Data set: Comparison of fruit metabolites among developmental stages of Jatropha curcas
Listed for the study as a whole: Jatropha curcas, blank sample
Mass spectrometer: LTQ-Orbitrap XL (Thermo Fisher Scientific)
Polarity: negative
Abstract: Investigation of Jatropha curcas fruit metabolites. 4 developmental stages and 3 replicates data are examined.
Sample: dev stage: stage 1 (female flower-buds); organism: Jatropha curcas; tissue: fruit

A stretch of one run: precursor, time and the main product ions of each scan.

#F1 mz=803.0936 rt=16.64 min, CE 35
- + (below 10%): 275.096
- ++ (10-40%): 483.039
- +++ (above 40% of base peak): 758.907

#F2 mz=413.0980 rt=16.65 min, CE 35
- + (below 10%): 160.150 / 161.126 / 162.129 / 163.115 / 368.089
- +++ (above 40% of base peak): 206.094 / 207.132

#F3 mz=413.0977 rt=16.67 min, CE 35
- + (below 10%): 160.066 / 162.072 / 367.067
- +++ (above 40% of base peak): 206.054

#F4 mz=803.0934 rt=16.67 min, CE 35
- + (below 10%): 275.045
- ++ (10-40%): 483.184
- +++ (above 40% of base peak): 758.911

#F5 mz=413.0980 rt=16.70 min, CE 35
- + (below 10%): 160.129 / 162.056 / 367.221
- +++ (above 40% of base peak): 206.031

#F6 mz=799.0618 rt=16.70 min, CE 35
- + (below 10%): 247.080 / 273.036 / 291.065 / 299.049 / 316.917 / 453.050 / 754.963 / 763.047
- ++ (10-40%): 479.059 / 780.891
- +++ (above 40% of base peak): 301.024

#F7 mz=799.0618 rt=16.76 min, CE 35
- + (below 10%): 247.169 / 273.053 / 291.092 / 299.010 / 316.974 / 452.981 / 461.053 / 463.178 / 754.957 / 762.904
- ++ (10-40%): 478.984 / 780.977
- +++ (above 40% of base peak): 301.012

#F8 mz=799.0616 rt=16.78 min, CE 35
- + (below 10%): 247.102 / 273.108 / 290.988 / 299.046 / 317.021 / 453.079 / 754.971 / 763.055
- ++ (10-40%): 479.021 / 780.849
- +++ (above 40% of base peak): 300.965

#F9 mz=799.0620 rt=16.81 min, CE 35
- + (below 10%): 247.086 / 273.117 / 284.098 / 290.974 / 298.988 / 316.991 / 453.067 / 755.035 / 762.861
- ++ (10-40%): 479.041 / 780.816
- +++ (above 40% of base peak): 300.967

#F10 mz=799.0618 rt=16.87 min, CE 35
- + (below 10%): 247.054 / 272.998 / 290.984 / 299.064 / 317.073 / 453.120 / 754.881 / 762.899
- ++ (10-40%): 478.943 / 780.947
- +++ (above 40% of base peak): 300.963

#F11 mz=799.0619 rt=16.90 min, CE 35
- + (below 10%): 247.118 / 291.065 / 299.019 / 317.028 / 453.107 / 755.022 / 762.930
- ++ (10-40%): 273.016 / 479.120 / 780.972
- +++ (above 40% of base peak): 301.007

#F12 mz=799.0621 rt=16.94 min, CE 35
- + (below 10%): 247.113 / 291.023 / 299.051 / 317.098 / 453.124 / 461.130 / 755.076 / 762.957
- ++ (10-40%): 273.049 / 479.020 / 780.861
- +++ (above 40% of base peak): 301.021

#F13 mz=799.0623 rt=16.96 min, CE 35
- + (below 10%): 245.053 / 247.072 / 299.020 / 316.929 / 453.017 / 461.024 / 762.977
- ++ (10-40%): 273.076 / 479.000 / 780.912
- +++ (above 40% of base peak): 300.997

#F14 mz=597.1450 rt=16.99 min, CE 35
- + (below 10%): 209.166 / 239.148 / 277.169 / 367.151 / 397.089 / 399.143 / 419.178 / 487.152 / 519.083 / 537.009
- ++ (10-40%): 447.079 / 459.100 / 489.086 / 578.980
- +++ (above 40% of base peak): 387.089 / 417.155 / 477.016 / 507.061

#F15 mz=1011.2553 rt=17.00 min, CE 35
- + (below 10%): 287.148 / 407.101 / 557.161 / 689.064 / 823.069
- ++ (10-40%): 435.177 / 449.173 / 553.201 / 571.077 / 575.093 / 597.165 / 733.212 / 858.897 / 884.521 / 992.954
- +++ (above 40% of base peak): 723.002 / 841.048 / 885.125

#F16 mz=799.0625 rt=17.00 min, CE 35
- + (below 10%): 247.141 / 273.066 / 299.018 / 316.991 / 453.070 / 461.027 / 755.029 / 763.008
- ++ (10-40%): 479.057 / 780.879
- +++ (above 40% of base peak): 301.029

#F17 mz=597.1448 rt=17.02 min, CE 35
- + (below 10%): 277.132 / 307.161 / 367.225 / 397.063 / 399.172 / 419.214 / 487.151 / 519.090 / 536.989 / 561.077
- ++ (10-40%): 447.184 / 459.103 / 489.077 / 579.049
- +++ (above 40% of base peak): 387.051 / 417.042 / 477.015 / 506.969

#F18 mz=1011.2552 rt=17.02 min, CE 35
- + (below 10%): 405.053 / 413.082 / 557.077 / 715.140 / 765.210
- ++ (10-40%): 435.199 / 449.108 / 553.182 / 571.127 / 574.975 / 597.123 / 689.172 / 733.058 / 859.026 / 992.996
- +++ (above 40% of base peak): 723.013 / 840.974 / 884.950

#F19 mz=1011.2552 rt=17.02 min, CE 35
- + (below 10%): 860.004
- ++ (10-40%): 435.225 / 449.055 / 553.116 / 571.141 / 575.050 / 597.112 / 689.028 / 724.099 / 733.040 / 842.053 / 858.939 / 886.141 / 994.029
- +++ (above 40% of base peak): 723.005 / 841.006 / 885.006 / 992.983

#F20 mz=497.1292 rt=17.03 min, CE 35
- +++ (above 40% of base peak): 451.060

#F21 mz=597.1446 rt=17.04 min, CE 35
- + (below 10%): 239.068 / 277.123 / 307.048 / 367.185 / 397.050 / 419.119 / 429.091 / 487.132 / 519.029 / 537.028
- ++ (10-40%): 447.104 / 459.141 / 489.103 / 579.053
- +++ (above 40% of base peak): 387.059 / 417.023 / 477.041 / 506.983

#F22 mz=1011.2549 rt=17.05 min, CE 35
- + (below 10%): 435.247 / 556.965 / 715.100 / 764.966 / 823.052 / 884.357
- ++ (10-40%): 449.138 / 553.077 / 571.044 / 575.018 / 597.138 / 689.161 / 733.111 / 858.977 / 992.927
- +++ (above 40% of base peak): 723.058 / 840.981 / 884.976

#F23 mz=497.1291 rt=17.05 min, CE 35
- + (below 10%): 479.188
- +++ (above 40% of base peak): 450.991

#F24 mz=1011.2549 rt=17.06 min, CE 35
- ++ (10-40%): 553.059 / 571.050 / 572.124 / 575.083 / 597.135 / 598.122 / 732.971 / 734.160 / 859.172 / 860.024 / 992.920
- +++ (above 40% of base peak): 723.047 / 724.157 / 840.994 / 841.993 / 885.052 / 886.100 / 994.043

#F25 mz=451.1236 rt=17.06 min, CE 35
- + (below 10%): 161.070 / 243.062 / 383.196 / 407.202 / 409.228
- ++ (10-40%): 269.179 / 305.092 / 313.123
- +++ (above 40% of base peak): 137.036 / 287.097

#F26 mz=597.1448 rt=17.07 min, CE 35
- + (below 10%): 239.169 / 277.175 / 367.187 / 397.103 / 399.104 / 419.085 / 429.096 / 435.210 / 487.157 / 519.060
- ++ (10-40%): 447.039 / 459.102 / 489.037 / 579.159
- +++ (above 40% of base peak): 387.042 / 417.054 / 477.020 / 507.022

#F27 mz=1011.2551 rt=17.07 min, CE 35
- + (below 10%): 405.181 / 413.139 / 435.065 / 557.028 / 689.173 / 722.521 / 822.996
- ++ (10-40%): 449.100 / 553.148 / 571.089 / 575.032 / 597.174 / 733.180 / 858.983 / 993.062
- +++ (above 40% of base peak): 723.174 / 840.947 / 884.946

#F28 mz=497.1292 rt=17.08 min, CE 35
- +++ (above 40% of base peak): 450.971

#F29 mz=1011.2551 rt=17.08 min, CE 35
- ++ (10-40%): 553.135 / 571.087 / 572.174 / 575.070 / 576.126 / 597.224 / 598.059 / 734.061 / 858.988 / 860.035 / 993.056 / 994.032
- +++ (above 40% of base peak): 723.099 / 724.008 / 840.978 / 842.037 / 885.204 / 886.030

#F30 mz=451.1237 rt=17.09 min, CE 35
- + (below 10%): 161.019 / 243.159 / 383.205 / 407.155 / 409.159
- ++ (10-40%): 269.154 / 305.076 / 313.168
- +++ (above 40% of base peak): 137.048 / 287.001

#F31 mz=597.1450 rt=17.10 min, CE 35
- + (below 10%): 239.199 / 277.192 / 307.121 / 367.183 / 399.034 / 419.129 / 435.174 / 487.158 / 519.081 / 561.114
- ++ (10-40%): 447.063 / 459.149 / 489.011 / 579.146
- +++ (above 40% of base peak): 387.078 / 417.067 / 476.993 / 506.977

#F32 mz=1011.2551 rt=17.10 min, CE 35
- + (below 10%): 405.147 / 413.125 / 435.103 / 557.017 / 689.059 / 715.053 / 823.082
- ++ (10-40%): 449.084 / 553.180 / 571.157 / 575.160 / 597.106 / 733.038 / 858.991 / 993.001
- +++ (above 40% of base peak): 723.063 / 841.091 / 884.958

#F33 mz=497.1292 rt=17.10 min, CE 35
- + (below 10%): 450.395
- +++ (above 40% of base peak): 451.066

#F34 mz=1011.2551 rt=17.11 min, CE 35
- ++ (10-40%): 449.105 / 552.981 / 570.975 / 572.182 / 575.034 / 597.193 / 598.198 / 734.053 / 858.940 / 860.160 / 992.938
- +++ (above 40% of base peak): 723.063 / 724.018 / 841.143 / 842.066 / 884.969 / 886.062 / 994.062

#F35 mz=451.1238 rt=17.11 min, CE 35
- + (below 10%): 161.077 / 243.126 / 383.180 / 407.167 / 409.136
- ++ (10-40%): 269.056 / 305.139 / 313.045
- +++ (above 40% of base peak): 137.043 / 287.083

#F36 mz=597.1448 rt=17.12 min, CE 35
- + (below 10%): 209.158 / 239.201 / 277.070 / 307.063 / 367.181 / 419.176 / 435.140 / 487.239 / 519.081
- ++ (10-40%): 447.031 / 459.091 / 476.533 / 489.019 / 579.109
- +++ (above 40% of base peak): 387.044 / 417.016 / 477.157 / 506.977

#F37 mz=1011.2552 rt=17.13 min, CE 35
- + (below 10%): 287.171 / 405.156 / 435.060 / 765.073 / 823.034 / 992.470
- ++ (10-40%): 449.021 / 553.133 / 571.065 / 575.078 / 597.165 / 689.081 / 733.120 / 858.969 / 993.122
- +++ (above 40% of base peak): 723.050 / 840.968 / 884.966

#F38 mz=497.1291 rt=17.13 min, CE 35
- + (below 10%): 479.203
- +++ (above 40% of base peak): 451.085

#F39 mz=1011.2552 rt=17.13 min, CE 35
- ++ (10-40%): 449.112 / 553.149 / 571.021 / 575.051 / 597.098 / 598.231 / 732.987 / 734.206 / 858.975 / 860.070 / 992.953
- +++ (above 40% of base peak): 723.004 / 724.087 / 841.036 / 842.038 / 885.064 / 886.111 / 993.967

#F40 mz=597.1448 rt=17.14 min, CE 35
- + (below 10%): 420.221 / 436.084 / 447.109 / 488.142 / 520.067 / 538.050
- ++ (10-40%): 387.023 / 417.167 / 448.095 / 460.163 / 477.165 / 490.150 / 507.244 / 580.187
- +++ (above 40% of base peak): 388.076 / 418.061 / 478.029 / 508.148

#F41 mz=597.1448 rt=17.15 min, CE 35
- + (below 10%): 239.176 / 277.188 / 307.148 / 367.152 / 397.200 / 419.126 / 435.149 / 487.213 / 519.125 / 536.957
- ++ (10-40%): 447.012 / 459.138 / 489.073 / 579.043
- +++ (above 40% of base peak): 387.087 / 417.081 / 477.093 / 507.008

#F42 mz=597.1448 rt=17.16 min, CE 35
- + (below 10%): 420.208 / 436.233 / 447.152 / 459.167 / 488.147 / 519.900
- ++ (10-40%): 417.041 / 448.147 / 460.180 / 490.177 / 507.067 / 580.090
- +++ (above 40% of base peak): 387.127 / 388.085 / 418.066 / 477.229 / 478.028 / 508.036

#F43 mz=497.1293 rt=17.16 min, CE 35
- + (below 10%): 478.130 / 479.161
- +++ (above 40% of base peak): 451.066

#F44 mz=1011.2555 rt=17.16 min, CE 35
- ++ (10-40%): 449.058 / 553.091 / 571.018 / 572.142 / 575.029 / 598.207 / 733.034 / 859.024 / 859.988 / 993.050
- +++ (above 40% of base peak): 597.098 / 723.058 / 724.053 / 841.029 / 842.037 / 884.963 / 886.037 / 994.022

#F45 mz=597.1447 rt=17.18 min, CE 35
- + (below 10%): 239.163 / 277.130 / 329.125 / 367.151 / 399.121 / 419.187 / 435.167 / 487.108 / 519.098 / 537.115
- ++ (10-40%): 447.082 / 459.029 / 489.144 / 579.092
- +++ (above 40% of base peak): 387.060 / 417.072 / 476.986 / 507.065

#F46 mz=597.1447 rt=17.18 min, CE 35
- + (below 10%): 420.118 / 459.074 / 520.205 / 538.085 / 562.112
- ++ (10-40%): 386.978 / 416.999 / 447.411 / 448.178 / 460.105 / 477.025 / 490.109 / 507.221 / 580.044
- +++ (above 40% of base peak): 388.096 / 418.051 / 478.044 / 508.034

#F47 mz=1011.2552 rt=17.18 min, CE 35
- + (below 10%): 287.167 / 363.137 / 405.050 / 435.189 / 557.059 / 689.168 / 823.030
- ++ (10-40%): 449.033 / 553.081 / 571.098 / 574.993 / 597.175 / 733.052 / 859.079 / 993.021
- +++ (above 40% of base peak): 723.000 / 841.055 / 885.061

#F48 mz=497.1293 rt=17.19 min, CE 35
- + (below 10%): 293.036 / 317.028 / 465.727 / 474.870 / 477.982 / 479.176 / 487.953
- ++ (10-40%): 450.474
- +++ (above 40% of base peak): 451.093

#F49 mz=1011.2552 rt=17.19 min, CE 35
- ++ (10-40%): 553.134 / 570.997 / 572.006 / 575.078 / 597.236 / 598.091 / 732.935 / 734.098 / 858.948 / 859.941 / 993.028 / 993.994
- +++ (above 40% of base peak): 723.033 / 724.067 / 840.984 / 841.949 / 885.000 / 886.084

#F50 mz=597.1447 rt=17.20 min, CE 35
- + (below 10%): 277.153 / 307.190 / 367.168 / 399.030 / 419.170 / 428.947 / 435.208 / 487.096 / 519.036 / 537.015
- ++ (10-40%): 447.050 / 459.040 / 489.113 / 578.995
- +++ (above 40% of base peak): 387.089 / 417.059 / 476.944 / 506.974

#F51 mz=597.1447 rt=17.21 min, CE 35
- + (below 10%): 420.253 / 447.161 / 488.185 / 489.093 / 520.208 / 538.092
- ++ (10-40%): 387.036 / 417.142 / 448.098 / 460.046 / 476.958 / 490.112 / 507.154 / 580.135
- +++ (above 40% of base peak): 388.070 / 418.076 / 478.054 / 508.113

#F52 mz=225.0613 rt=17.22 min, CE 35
- + (below 10%): 207.173
- +++ (above 40% of base peak): 178.997

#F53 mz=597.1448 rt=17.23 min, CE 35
- + (below 10%): 239.156 / 277.162 / 307.138 / 367.200 / 397.158 / 419.106 / 487.157 / 519.117 / 537.140
- ++ (10-40%): 435.246 / 447.099 / 459.049 / 489.045 / 579.065
- +++ (above 40% of base peak): 387.057 / 417.074 / 476.972 / 506.956

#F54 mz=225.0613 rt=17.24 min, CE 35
- +++ (above 40% of base peak): 178.988

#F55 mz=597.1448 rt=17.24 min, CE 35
- + (below 10%): 435.143 / 459.220 / 489.313 / 520.211 / 538.135
- ++ (10-40%): 387.035 / 417.232 / 436.097 / 448.153 / 460.117 / 476.954 / 490.131 / 507.120 / 580.014
- +++ (above 40% of base peak): 388.099 / 418.163 / 478.045 / 508.028

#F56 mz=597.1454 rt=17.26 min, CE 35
- + (below 10%): 277.080 / 289.186 / 367.124 / 419.105 / 451.139 / 487.088 / 504.166 / 519.105 / 537.023
- ++ (10-40%): 447.142 / 459.112 / 489.048 / 579.034
- +++ (above 40% of base peak): 387.045 / 417.064 / 435.116 / 477.054 / 507.055

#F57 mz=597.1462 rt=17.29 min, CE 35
- + (below 10%): 271.196 / 367.180 / 397.197 / 419.081 / 451.072 / 504.051 / 519.074 / 537.134 / 578.998
- ++ (10-40%): 289.179 / 417.065 / 447.112 / 459.099 / 489.185
- +++ (above 40% of base peak): 387.146 / 435.082 / 477.002 / 506.980

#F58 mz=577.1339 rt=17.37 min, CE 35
- + (below 10%): 245.132 / 273.065 / 287.129 / 299.044
- ++ (10-40%): 289.071 / 451.051 / 559.105
- +++ (above 40% of base peak): 407.102 / 425.005

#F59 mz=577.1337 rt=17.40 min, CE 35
- + (below 10%): 245.150 / 273.172 / 287.196 / 299.049
- ++ (10-40%): 289.101 / 451.052 / 559.047
- +++ (above 40% of base peak): 407.102 / 424.988

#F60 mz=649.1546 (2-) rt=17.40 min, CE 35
- + (below 10%): 287.178 / 413.132 / 488.107 / 497.129 / 571.124 / 1052.850
- ++ (10-40%): 574.992 / 597.103 / 612.978 / 700.934 / 723.038 / 884.952 / 1010.913 / 1172.955
- +++ (above 40% of base peak): 435.082 / 564.116 / 573.124 / 862.915
